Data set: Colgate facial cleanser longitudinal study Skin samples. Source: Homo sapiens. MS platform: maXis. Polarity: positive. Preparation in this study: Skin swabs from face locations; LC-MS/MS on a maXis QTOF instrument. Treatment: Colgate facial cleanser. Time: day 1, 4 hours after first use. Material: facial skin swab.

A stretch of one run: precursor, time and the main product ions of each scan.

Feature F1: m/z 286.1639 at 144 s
strong (>30%): 172.058 249.142 286.166
medium (5-30%): 99.118 133.068 142.078 144.070 149.095 154.102 157.093 167.103 173.066 181.120 195.098 200.091 207.145 209.112 213.117 231.136 232.135 247.241 251.125 253.150 268.106 268.159 269.229 284.152 284.296

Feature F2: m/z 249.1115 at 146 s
strong (>30%): 249.115
medium (5-30%): 106.069 160.085 161.104 171.043 171.075 175.076 201.001 203.067 204.072 205.058 227.094 231.133 233.084 233.146 234.095 237.039
weak (<5%): 124.086 158.988 161.069 161.874 173.064 175.105 188.112 189.084 193.014 206.078 219.100

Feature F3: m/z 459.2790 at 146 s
strong (>30%): 115.042 133.085 173.097 177.110 203.069 209.119 221.138 245.117 263.126 415.263 459.283
medium (5-30%): 89.060 120.078 133.019 149.059 169.086 175.034 176.098 185.095 191.106 204.121 205.123 219.119 233.078 249.041 249.084 267.110 371.220

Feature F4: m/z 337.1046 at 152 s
strong (>30%): 337.103
medium (5-30%): 133.109 170.083 171.118 188.070 219.072 238.151 241.063 319.158
weak (<5%): 97.057 97.067 173.056 181.120 205.115 215.139 216.064 220.130 255.104 278.151 281.071 283.161 283.186 301.135 307.203 313.106 335.113 335.204 335.235

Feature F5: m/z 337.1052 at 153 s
strong (>30%): 337.103
medium (5-30%): 127.035 153.091 156.084 168.055 173.086 187.039 221.166 234.145 247.127 258.136 319.276
weak (<5%): 120.075 211.027 211.130 335.147 335.189 335.214

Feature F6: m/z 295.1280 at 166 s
strong (>30%): 237.098 277.110 295.130
medium (5-30%): 85.059 95.083 123.083 132.054 135.111 160.065 177.112 194.103 197.114 209.102 219.213 220.169 225.087 233.155 249.100 253.084 254.089 255.228 261.065 267.142 278.114 278.147 279.102 293.134 293.210

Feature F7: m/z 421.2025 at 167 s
strong (>30%): 249.110 421.205
medium (5-30%): 161.092 163.071 171.139 180.080 180.114 182.112 188.082 189.097 194.089 229.010 234.078 236.133 239.114 241.064 249.070 267.087 277.110 307.098 330.114 332.202 375.201 383.145 391.102 403.193 406.209 419.155

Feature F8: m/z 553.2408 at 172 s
strong (>30%): 249.112 553.244
medium (5-30%): 85.027 165.061 167.064 179.069 181.046 187.072 200.071 204.073 227.133 235.116 238.111 241.087 250.113 265.109 267.123 283.146 291.115 291.155 295.162 307.152 311.142 339.138 363.058 433.180 495.240 517.199

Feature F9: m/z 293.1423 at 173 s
strong (>30%): 233.071 293.138
medium (5-30%): 89.062 107.086 151.032 161.058 161.094 172.090 174.096 177.160 189.038 191.136 207.049 220.081 223.070 223.129 230.110 231.149 233.098 247.125 251.081 267.064 271.121 274.150 277.108 277.149 277.190 291.195

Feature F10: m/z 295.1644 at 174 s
strong (>30%): 295.163
medium (5-30%): 89.061 99.042 133.085 237.090 279.132 293.136
weak (<5%): 85.058 139.051 139.110 141.089 143.046 151.038 163.071 179.082 183.103 199.075 207.085 209.092 215.080 223.027 238.090 242.126 244.093 247.052 261.087 277.145 279.163

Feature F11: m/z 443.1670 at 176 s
strong (>30%): 293.132 443.170
medium (5-30%): 109.098 123.083 129.102 147.109 153.051 181.081 186.164 189.128 215.061 240.094 241.038 245.128 253.140 262.086 267.165 273.163 275.122 277.139 284.195 293.158 297.101 305.138 328.229 337.156 407.163 423.000

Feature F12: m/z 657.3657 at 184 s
strong (>30%): 181.046 263.087 657.375
medium (5-30%): 166.082 167.069 169.046 187.071 227.062 234.090 243.124 266.110 275.112 281.049 281.187 309.111 310.122 337.128 339.135 340.209 341.153 347.187 349.162 369.135 445.172 445.200 452.199 608.281 655.253

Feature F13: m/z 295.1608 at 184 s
strong (>30%): 295.163
medium (5-30%): 125.098 139.033 177.162 189.163 192.098 237.112 241.088 249.162 265.086 277.150
weak (<5%): 95.046 97.061 107.071 125.136 137.056 140.054 151.069 153.093 162.121 177.064 179.081 186.961 204.145 205.120 211.079 233.083 267.138

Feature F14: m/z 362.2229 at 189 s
strong (>30%): 89.057 133.085 177.109
medium (5-30%): 90.064 97.066 131.069 149.059 163.109 167.067 173.090 178.075 181.053 188.122 210.064 217.153 221.138 223.140 255.131 270.115 288.083 310.164 315.117 316.153 329.200 343.122 347.201 353.216 360.220

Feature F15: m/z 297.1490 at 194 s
strong (>30%): 255.236 297.150
medium (5-30%): 81.067 97.098 121.100 151.145 152.065 177.127 183.088 191.100 193.118 199.075 205.174 209.094 211.135 228.081 228.999 231.138 237.093 237.159 239.126 259.163 261.127 261.178 279.133 279.164 295.154 295.223

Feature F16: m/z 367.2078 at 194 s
strong (>30%): 365.195 367.207
medium (5-30%): 109.064 120.079 125.097 133.098 157.074 165.050 168.102 183.102 183.134 190.113 191.065 225.166 249.147 253.139 283.138 291.132 293.132 303.155 325.221 329.220 331.201 332.180 333.174 348.325 362.129 365.146

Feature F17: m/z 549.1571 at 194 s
strong (>30%): 549.158
medium (5-30%): 181.053 337.100 547.158
weak (<5%): 83.048 131.069 143.109 147.110 177.088 193.131 208.110 232.131 241.180 273.153 280.073 299.216 303.127 303.146 308.152 337.160 343.098 351.211 366.076 380.938 383.110 460.226 515.187 546.183

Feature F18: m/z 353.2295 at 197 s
strong (>30%): 353.228
medium (5-30%): 110.073 128.078 183.097 184.072 205.124 209.158 216.982 225.048 233.120 333.202 351.178 351.206 351.227
weak (<5%): 121.040 133.087 141.090 155.106 167.104 179.104 238.138 272.180 279.115 307.129 312.034 334.212 336.225 337.202

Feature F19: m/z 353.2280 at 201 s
strong (>30%): 351.178 351.217 353.223
medium (5-30%): 104.103 107.085 121.040 125.057 135.113 139.052 165.093 183.110 207.076 207.129 221.117 221.155 234.126 237.114 241.155 252.083 254.146 267.147 292.189 316.200 317.179 319.155 334.160 335.223 337.198

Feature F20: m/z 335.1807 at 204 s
strong (>30%): 335.179
medium (5-30%): 123.116 125.099 187.100 189.045 207.137 215.127 275.086 277.134 306.136 319.191 333.171
weak (<5%): 89.063 119.083 134.043 148.119 166.087 167.108 177.106 179.103 188.061 198.078 257.118 257.172 286.130 315.228 316.187 317.237

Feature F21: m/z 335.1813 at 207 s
strong (>30%): 335.185
medium (5-30%): 133.098 167.066 168.080 176.072 181.050 193.159 289.148 289.173 317.108 333.183
weak (<5%): 165.086 177.120 184.075 193.076 213.087 222.073 232.091 271.131 281.145 285.211 298.179 303.119 315.105 317.189 318.113 318.147 333.148

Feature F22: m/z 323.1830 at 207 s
strong (>30%): 323.184
medium (5-30%): 97.100 99.082 147.076 147.124 167.067 171.079 187.113 189.129 217.130 247.131 249.109 249.151 252.998 285.151 288.170 289.171 303.167 304.171 305.173 306.187 307.197 321.172

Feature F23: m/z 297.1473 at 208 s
strong (>30%): 107.049 211.077 241.086 277.177 279.134 295.152
medium (5-30%): 127.107 133.064 139.055 153.122 159.076 175.122 177.126 183.111 185.152 187.116 187.144 213.094 219.137 223.073 226.098 233.112 237.218 239.119 257.249 261.145 261.175 278.177

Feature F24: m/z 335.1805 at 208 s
strong (>30%): 335.182
medium (5-30%): 137.057 169.089 177.115 182.053 185.093 293.199 315.148
weak (<5%): 95.050 127.075 149.054 163.036 175.112 177.057 200.102 216.088 222.080 269.072 273.109 281.183 283.096 291.149 299.196 316.184 317.109 317.215 333.205

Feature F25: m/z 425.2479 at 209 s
strong (>30%): 90.057 121.078 151.108 175.149 188.136 214.121 222.104 223.098 234.152 261.155 275.097 313.196 323.139 365.190 372.220 387.219 415.108 423.173 423.198 423.232 425.251
medium (5-30%): 103.075 161.098 169.097 186.125 241.112 306.128 407.212

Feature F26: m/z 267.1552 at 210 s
strong (>30%): 267.158
medium (5-30%): 97.065 111.043 113.964 125.061 151.039 173.131 179.098 189.115 191.099 195.067 197.130 203.138 209.117 209.142 231.133 249.176 250.145 263.082 265.137
weak (<5%): 249.145

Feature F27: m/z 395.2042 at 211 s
strong (>30%): 393.225 395.199
medium (5-30%): 99.043 127.074 129.055 139.114 143.107 149.095 155.106 165.094 181.122 184.990 193.123 197.134 211.126 221.052 251.099 279.172 295.155 303.191 341.243 353.067 357.187 359.258 361.193 377.198 377.238 378.202

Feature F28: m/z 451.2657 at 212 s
strong (>30%): 161.056 449.250 451.267
medium (5-30%): 81.033 129.090 145.052 165.051 177.108 179.101 211.175 223.097 225.109 249.125 249.152 257.073 281.145 291.120 295.157 303.094 315.093 348.196 372.095 383.161 384.163 399.235 432.284 448.237 449.205

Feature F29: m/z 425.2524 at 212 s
strong (>30%): 97.064 125.097 425.255
medium (5-30%): 120.085 123.041 124.083 149.094 160.060 175.071 177.088 184.146 205.131 224.144 225.107 241.120 242.130 245.122 249.139 255.175 259.127 261.164 285.102 316.113 372.190 405.249 409.142 423.188 423.227

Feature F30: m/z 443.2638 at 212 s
strong (>30%): 133.085 174.070 177.106 178.092 225.109 271.102 327.236 351.153 373.113 383.174 401.170 441.251
medium (5-30%): 128.039 161.079 163.109 176.078 201.129 219.137 243.110 255.129 267.117 267.163 287.182 291.200 313.189 378.139 391.207 441.313

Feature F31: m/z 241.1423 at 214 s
strong (>30%): 109.065 125.097 137.094 156.145 205.189 207.134 225.121
medium (5-30%): 200.159

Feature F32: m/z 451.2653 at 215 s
strong (>30%): 451.267
medium (5-30%): 113.094 117.090 151.089 155.100 173.087 174.140 183.099 196.086 201.096 211.131 227.089 251.130 257.076 269.062 305.113 335.176 386.073 393.235 399.244 433.215 434.267 435.258 449.250
weak (<5%): 316.078 357.105 364.185 433.245

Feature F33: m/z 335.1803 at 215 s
strong (>30%): 335.183
medium (5-30%): 99.043 100.069 125.098 127.039 140.075 141.087 191.064 192.085 215.136 216.107 243.098 275.162 281.006 291.202 299.209 300.200 304.069 309.178 317.123 317.188 333.139 333.173 333.218
weak (<5%): 231.007

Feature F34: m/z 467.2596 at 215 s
strong (>30%): 465.251
medium (5-30%): 109.062 113.063 121.038 133.104 181.133 187.134 193.085 195.108 207.095 209.108 225.098 233.109 236.098 246.106 252.129 255.105 277.197 309.164 311.160 325.164 351.173 380.232 410.215 429.238 449.293 450.300 465.211

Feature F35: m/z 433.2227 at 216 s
strong (>30%): 181.044 189.123 307.170
medium (5-30%): 87.046 137.096 159.081 161.056 173.072 175.107 186.077 187.116 188.110 204.067 211.134 213.118 227.126 235.098 279.120 298.212 308.170 314.175 349.179 361.163 379.184 397.229 399.213 417.256 430.233

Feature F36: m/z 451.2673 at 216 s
strong (>30%): 449.249 451.262
medium (5-30%): 101.057 107.087 133.082 162.073 171.060 173.129 183.065 206.095 219.091 243.120 244.162 245.076 281.074 293.104 310.102 311.150 319.120 338.734 341.143 351.184 351.226 360.205 374.253 414.213 433.251 447.171

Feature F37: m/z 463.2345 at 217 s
strong (>30%): 184.113 283.167 463.230
medium (5-30%): 137.061 139.062 149.089 160.094 173.113 176.063 179.069 183.085 183.134 187.109 189.125 230.140 233.144 265.112 272.180 301.205 319.171 326.143 391.247 392.250 400.128 409.197 427.281 459.269 461.282

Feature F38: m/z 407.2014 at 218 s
strong (>30%): 407.204
medium (5-30%): 144.111 226.070 237.110 249.113 251.127 252.130 261.032 269.129 289.111 293.133 303.201 325.109 345.145 357.145 363.159 391.174 391.214 405.182
weak (<5%): 111.079 135.085 149.094 203.135 221.108 227.127 233.115 294.138 365.198

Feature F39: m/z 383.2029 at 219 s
strong (>30%): 381.180 381.224 383.206
medium (5-30%): 95.091 120.088 137.053 147.117 155.101 174.068 183.107 193.125 205.096 215.183 217.158 223.135 228.057 233.108 247.127 260.143 266.105 280.186 290.206 291.196 310.225 311.152 323.151 331.232 377.206

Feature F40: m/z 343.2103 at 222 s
strong (>30%): 99.080 163.077 181.046 325.183
medium (5-30%): 104.072 115.074 121.026 134.107 157.115 167.072 177.071 184.076 201.129 203.085 208.141 231.174 237.146 240.235 241.231 265.121 271.171 289.089 301.099 307.154 313.067 323.226 326.233 341.256

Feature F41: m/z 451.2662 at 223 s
strong (>30%): 449.249 451.264
medium (5-30%): 133.091 139.049 149.053 165.097 177.108 215.130 243.149 245.144 259.082 268.121 415.193 431.219 433.236
weak (<5%): 117.092 149.093 161.097 186.117 191.105 193.196 227.846 249.148 387.132 405.208 413.225 421.235 435.269

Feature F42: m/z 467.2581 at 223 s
strong (>30%): 89.057 133.085 177.112 465.243
medium (5-30%): 117.093 125.054 131.068 146.094 151.097 153.092 163.112 170.088 173.126 178.110 179.062 215.128 221.141 223.122 239.145 245.090 251.127 263.119 279.146 365.188 393.223 397.251 429.042 447.254

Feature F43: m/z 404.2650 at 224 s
strong (>30%): 97.061 99.045 118.056 137.024 167.059 171.132 179.070 192.040 219.067 220.078 225.083 234.077 235.072 241.149 259.147 281.108 323.198 333.261 356.072 384.238 387.231 404.259
medium (5-30%): 119.051 213.131 268.132 301.110 323.110 386.223

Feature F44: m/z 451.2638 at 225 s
strong (>30%): 449.258 451.266
medium (5-30%): 139.117 147.079 189.109 201.118 205.105 215.125 222.143 245.134 251.132 259.150 267.128 335.188 413.230 417.209 431.220 433.241 446.124
weak (<5%): 122.023 173.134 184.063 197.082 243.121 252.088 309.172 380.248 433.269

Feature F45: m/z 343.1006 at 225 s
strong (>30%): 181.050
medium (5-30%): 99.043 105.030 109.033 122.072 155.069 163.074 166.093 168.142 170.112 197.113 201.114 213.111 216.103 217.122 227.197 228.069 238.105 240.229 267.193 282.128 296.119 305.183 307.201 313.112 325.200 341.186 343.102

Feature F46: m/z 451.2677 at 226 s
strong (>30%): 449.245 451.267
medium (5-30%): 151.118 167.071 169.112 177.124 191.104 208.100 211.019 228.133 237.102 242.164 245.144 256.067 294.216 299.086 335.152 359.130 365.068 411.174 414.217 418.268 431.228 431.366 432.239 433.243 434.265 435.285

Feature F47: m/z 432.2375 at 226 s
strong (>30%): 123.042 132.057 174.121 191.066 210.127 211.165 335.099 417.248 432.243
medium (5-30%): 148.050 149.060 177.107 183.062 208.124 212.157 233.124 239.143 240.106 245.140 257.131 273.162 296.202 317.024 335.197 373.190 375.232 377.225 414.265

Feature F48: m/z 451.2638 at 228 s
strong (>30%): 451.266
medium (5-30%): 145.104 166.086 176.098 177.109 182.078 193.088 207.105 213.114 237.101 251.117 251.167 335.173 392.214 393.214 405.206 431.240 433.249 449.253
weak (<5%): 97.062 139.069 151.116 169.121 189.134 276.174 283.162 291.154 355.208

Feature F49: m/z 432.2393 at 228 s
strong (>30%): 85.067 102.052 113.057 127.078 135.083 161.081 163.078 166.123 169.078 185.080 200.129 210.145 213.114 219.107 231.089 236.094 242.110 272.150 273.132 335.213 340.015 359.389 378.228 395.273 399.208 414.245 415.242 417.254

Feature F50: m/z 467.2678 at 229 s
strong (>30%): 465.247 467.266
medium (5-30%): 93.067 123.040 133.100 139.050 142.083 159.077 164.075 175.115 177.051 184.071 207.143 211.093 211.129 214.114 216.112 251.121 267.106 285.164 299.145 323.184 327.162 351.177 419.112 423.281 429.214 434.266

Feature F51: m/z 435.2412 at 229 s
strong (>30%): 107.088 110.106 141.090 161.057 167.070 177.059 177.111 179.105 179.137 181.048 185.096 203.122 207.130 213.182 245.108 251.125 258.124 263.172 277.100 279.153 281.138 293.126 305.082 375.208 379.199 417.217 433.209 433.250
